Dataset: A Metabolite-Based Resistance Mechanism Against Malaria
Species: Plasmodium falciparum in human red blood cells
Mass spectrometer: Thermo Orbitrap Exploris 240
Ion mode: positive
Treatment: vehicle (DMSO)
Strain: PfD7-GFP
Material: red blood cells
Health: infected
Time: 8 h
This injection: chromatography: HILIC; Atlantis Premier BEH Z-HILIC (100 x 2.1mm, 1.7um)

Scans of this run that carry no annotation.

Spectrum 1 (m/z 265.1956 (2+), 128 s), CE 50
strong (>30%): 102.091
medium (5-30%): 102.869 108.474 145.050 146.118 190.320 346.222

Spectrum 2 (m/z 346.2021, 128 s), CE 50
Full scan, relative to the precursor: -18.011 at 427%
strong (>30%): 81.070 84.081 102.091 123.117 146.099
medium (5-30%): 128.088

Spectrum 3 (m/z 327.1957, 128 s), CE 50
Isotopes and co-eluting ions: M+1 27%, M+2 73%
strong (>30%): 81.070 87.060 123.117 127.091 327.197
medium (5-30%): 227.109

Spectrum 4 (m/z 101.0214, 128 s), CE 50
strong (>30%): 41.169 49.699 51.828 59.060

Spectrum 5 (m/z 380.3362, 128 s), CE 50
strong (>30%): 72.819 101.261 101.979 132.210 168.320 289.407 336.336

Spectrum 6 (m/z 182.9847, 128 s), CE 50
strong (>30%): 56.196 93.624 113.964

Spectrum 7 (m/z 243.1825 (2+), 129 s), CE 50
strong (>30%): 102.091
medium (5-30%): 62.060 81.070 84.081 123.117 243.183 302.196
weak (<5%): 57.070 58.065 95.086 103.095 128.107 303.201 424.306

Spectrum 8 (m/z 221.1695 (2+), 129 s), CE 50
strong (>30%): 58.065 81.070 102.091 123.117 258.171
medium (5-30%): 56.731 62.060 84.081 96.470 127.153 130.869 201.194 221.170 241.612

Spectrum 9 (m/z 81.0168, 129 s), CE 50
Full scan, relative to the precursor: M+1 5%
strong (>30%): 81.017
medium (5-30%): 63.007 65.994
weak (<5%): 71.984

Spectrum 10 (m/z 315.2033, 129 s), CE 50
strong (>30%): 79.767 102.022 102.092 135.544 202.501 211.899

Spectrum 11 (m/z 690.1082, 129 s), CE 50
strong (>30%): 335.717 498.151 557.161 616.177

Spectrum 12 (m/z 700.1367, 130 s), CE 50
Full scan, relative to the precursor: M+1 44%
strong (>30%): 108.042 407.683 484.141

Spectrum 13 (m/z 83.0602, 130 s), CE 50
strong (>30%): 42.034
medium (5-30%): 83.060

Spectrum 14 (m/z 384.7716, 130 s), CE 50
strong (>30%): 50.614 68.447 79.720 100.595 102.092 128.368 196.779

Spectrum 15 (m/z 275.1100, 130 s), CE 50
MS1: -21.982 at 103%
strong (>30%): 54.698 82.277 106.525 127.277 147.110 179.607 275.112

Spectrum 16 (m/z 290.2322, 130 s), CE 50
strong (>30%): 80.096 102.092 110.134 290.236

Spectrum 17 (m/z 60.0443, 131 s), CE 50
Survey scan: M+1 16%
strong (>30%): 43.018 60.044
weak (<5%): 42.034

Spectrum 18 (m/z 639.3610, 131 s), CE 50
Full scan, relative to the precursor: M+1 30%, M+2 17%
strong (>30%): 84.535 94.763 102.092 159.663 302.197 522.138

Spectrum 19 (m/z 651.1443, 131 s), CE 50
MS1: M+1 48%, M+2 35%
strong (>30%): 482.120 483.125 497.140 498.148 542.139 557.159 615.169
medium (5-30%): 300.764 358.103 468.105 481.111 541.137 556.156 616.178 651.146

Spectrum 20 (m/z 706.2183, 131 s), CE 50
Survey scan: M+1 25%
strong (>30%): 77.312 121.760 450.494

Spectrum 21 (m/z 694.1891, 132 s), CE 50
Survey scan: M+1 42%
strong (>30%): 483.130 497.143 498.152 557.166 616.180
medium (5-30%): 90.033 107.892 280.741

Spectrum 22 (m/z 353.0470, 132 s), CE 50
strong (>30%): 271.073 276.005 353.048
medium (5-30%): 209.835 274.316

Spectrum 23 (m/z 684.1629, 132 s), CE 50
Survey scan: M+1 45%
strong (>30%): 521.137 594.164
medium (5-30%): 125.135 497.143 498.150 521.211 562.167 612.175 638.156 656.168

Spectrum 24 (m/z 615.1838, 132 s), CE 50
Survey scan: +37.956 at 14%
strong (>30%): 496.150 497.156 556.171 615.184
medium (5-30%): 467.109 481.127 482.136 483.128 495.142 498.149 555.167 557.163
weak (<5%): 149.043

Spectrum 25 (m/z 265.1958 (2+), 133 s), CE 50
strong (>30%): 102.091 123.117 346.222
medium (5-30%): 64.805 81.070 84.053 84.081 103.557 131.327 146.116 351.335 385.185

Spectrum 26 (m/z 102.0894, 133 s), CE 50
strong (>30%): 58.065 61.969 74.096 102.091

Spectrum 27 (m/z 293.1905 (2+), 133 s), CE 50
strong (>30%): 65.599 81.070 94.099 102.092 117.469 123.117 124.794 129.105 157.649 193.138 202.108 242.698
medium (5-30%): 188.369

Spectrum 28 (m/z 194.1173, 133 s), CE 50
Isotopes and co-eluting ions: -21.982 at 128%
strong (>30%): 135.044 194.117
medium (5-30%): 56.076 94.983 107.049

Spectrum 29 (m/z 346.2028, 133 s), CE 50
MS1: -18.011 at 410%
strong (>30%): 83.870 102.092 123.117 146.099 151.039 304.215

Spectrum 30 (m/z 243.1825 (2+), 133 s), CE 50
strong (>30%): 102.091 123.117
medium (5-30%): 62.060 81.070 84.080 243.183 302.196
weak (<5%): 57.070 58.065 95.086 103.095 128.107 303.198 424.306

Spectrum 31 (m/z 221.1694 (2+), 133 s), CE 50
strong (>30%): 58.065 81.070 102.091 123.117 258.169
medium (5-30%): 57.070 62.060 65.054 70.312 84.081 95.085 160.216 187.029 221.170

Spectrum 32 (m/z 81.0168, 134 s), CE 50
strong (>30%): 81.017
medium (5-30%): 63.006 65.994
weak (<5%): 44.059

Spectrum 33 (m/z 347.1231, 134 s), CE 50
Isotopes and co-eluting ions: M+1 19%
strong (>30%): 212.234 220.071 241.098 301.117 347.121

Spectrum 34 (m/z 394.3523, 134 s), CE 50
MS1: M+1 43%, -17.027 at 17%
strong (>30%): 55.744 64.725 87.242 249.839 329.437 394.348

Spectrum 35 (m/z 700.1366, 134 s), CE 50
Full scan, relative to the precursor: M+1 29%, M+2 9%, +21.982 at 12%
strong (>30%): 95.418 127.731 161.667 359.414

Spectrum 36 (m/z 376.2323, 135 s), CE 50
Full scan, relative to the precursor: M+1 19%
strong (>30%): 64.184 102.092 123.670 169.260

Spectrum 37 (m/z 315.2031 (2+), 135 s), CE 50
strong (>30%): 102.091 107.416 136.931
medium (5-30%): 111.617 183.658 229.760 402.264 620.013

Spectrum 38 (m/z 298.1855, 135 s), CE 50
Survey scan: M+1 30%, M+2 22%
strong (>30%): 50.830 57.105 60.187 69.665 82.912 84.763 136.062 190.050

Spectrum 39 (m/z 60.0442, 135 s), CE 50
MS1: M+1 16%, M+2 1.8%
strong (>30%): 43.018 60.044
weak (<5%): 42.034

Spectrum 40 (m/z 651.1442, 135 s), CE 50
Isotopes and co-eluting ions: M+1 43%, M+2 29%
strong (>30%): 482.120 483.124 497.142 498.153 542.136 557.164 615.170
medium (5-30%): 114.853 468.099 469.121 481.114 496.140 541.130 555.151 556.157 592.133 616.174 651.146

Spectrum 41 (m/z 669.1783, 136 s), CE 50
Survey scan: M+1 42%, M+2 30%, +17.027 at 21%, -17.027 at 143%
strong (>30%): 86.449 94.506 94.697 131.806 174.313 182.876 212.294 246.286 616.176

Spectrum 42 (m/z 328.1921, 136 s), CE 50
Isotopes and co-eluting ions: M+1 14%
strong (>30%): 88.057 123.116 128.088 328.191
medium (5-30%): 70.977 81.070 207.092

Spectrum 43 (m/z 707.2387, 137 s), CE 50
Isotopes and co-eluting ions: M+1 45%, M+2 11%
strong (>30%): 94.102 107.009 210.819 534.909

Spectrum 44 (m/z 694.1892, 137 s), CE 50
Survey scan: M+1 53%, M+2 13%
strong (>30%): 497.143 498.144 557.167 616.177
medium (5-30%): 452.065

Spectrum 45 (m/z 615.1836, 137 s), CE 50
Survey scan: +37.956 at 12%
strong (>30%): 496.150 497.156 556.171 615.183
medium (5-30%): 467.110 468.117 481.127 482.134 483.130 495.145 498.151 555.166 557.159
weak (<5%): 139.971 188.807 466.110

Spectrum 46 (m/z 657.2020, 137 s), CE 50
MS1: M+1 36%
strong (>30%): 132.080 143.054 246.303 631.205

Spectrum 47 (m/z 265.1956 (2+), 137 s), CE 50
strong (>30%): 102.091 123.117
medium (5-30%): 56.395 59.391 62.060 67.755 73.409 81.070 125.465 126.739 145.050 248.734 265.195 511.449

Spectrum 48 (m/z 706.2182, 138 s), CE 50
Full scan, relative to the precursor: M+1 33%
strong (>30%): 437.501 557.165 616.176
medium (5-30%): 610.509

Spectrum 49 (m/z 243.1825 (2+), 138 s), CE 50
strong (>30%): 102.091
medium (5-30%): 62.060 81.070 84.080 123.117 243.182 302.196
weak (<5%): 57.070 58.065 67.054 95.086 103.095 128.107 303.202 424.305

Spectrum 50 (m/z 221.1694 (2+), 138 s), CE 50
strong (>30%): 58.065 81.070 102.091 123.116 258.170
medium (5-30%): 62.060 72.395 73.517 84.081 95.085 104.403 127.718 218.816 221.169 302.198 321.315 364.598 380.275

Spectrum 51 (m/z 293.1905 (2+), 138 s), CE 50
strong (>30%): 81.070 102.091 123.117 145.049 193.138 202.107
medium (5-30%): 73.646 99.044 115.955 155.799 226.080 302.197 309.189 334.612

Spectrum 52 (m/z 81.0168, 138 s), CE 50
strong (>30%): 81.017
medium (5-30%): 49.301 63.006 65.994 69.643

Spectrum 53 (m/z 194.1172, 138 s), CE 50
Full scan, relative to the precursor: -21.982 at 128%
strong (>30%): 58.065 135.043 194.118
medium (5-30%): 47.896

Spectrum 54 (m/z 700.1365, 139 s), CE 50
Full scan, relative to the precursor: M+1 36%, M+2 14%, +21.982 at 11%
strong (>30%): 115.212 238.234 253.192 275.445 643.824

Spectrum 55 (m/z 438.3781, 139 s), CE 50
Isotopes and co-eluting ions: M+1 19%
strong (>30%): 89.060 106.940 147.973 186.928 321.149 335.253

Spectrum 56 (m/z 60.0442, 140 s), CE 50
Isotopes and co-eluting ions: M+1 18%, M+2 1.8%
strong (>30%): 43.018 60.044
weak (<5%): 42.034

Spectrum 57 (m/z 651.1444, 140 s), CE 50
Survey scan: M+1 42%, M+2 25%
strong (>30%): 482.120 483.126 497.143 498.147 542.139 557.163 615.167
medium (5-30%): 80.867 90.109 228.895 308.886 468.101 481.105 496.135 541.130 548.449 556.158 592.126 616.172 651.146

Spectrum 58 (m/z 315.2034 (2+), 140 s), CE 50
strong (>30%): 102.091
medium (5-30%): 81.070 129.554 138.769 140.324 161.835 244.403

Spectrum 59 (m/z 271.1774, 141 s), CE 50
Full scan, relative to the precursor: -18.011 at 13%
strong (>30%): 58.065 82.103 219.753

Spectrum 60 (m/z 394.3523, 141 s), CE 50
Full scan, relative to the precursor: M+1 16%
strong (>30%): 66.852 67.165 98.848 121.121 133.629
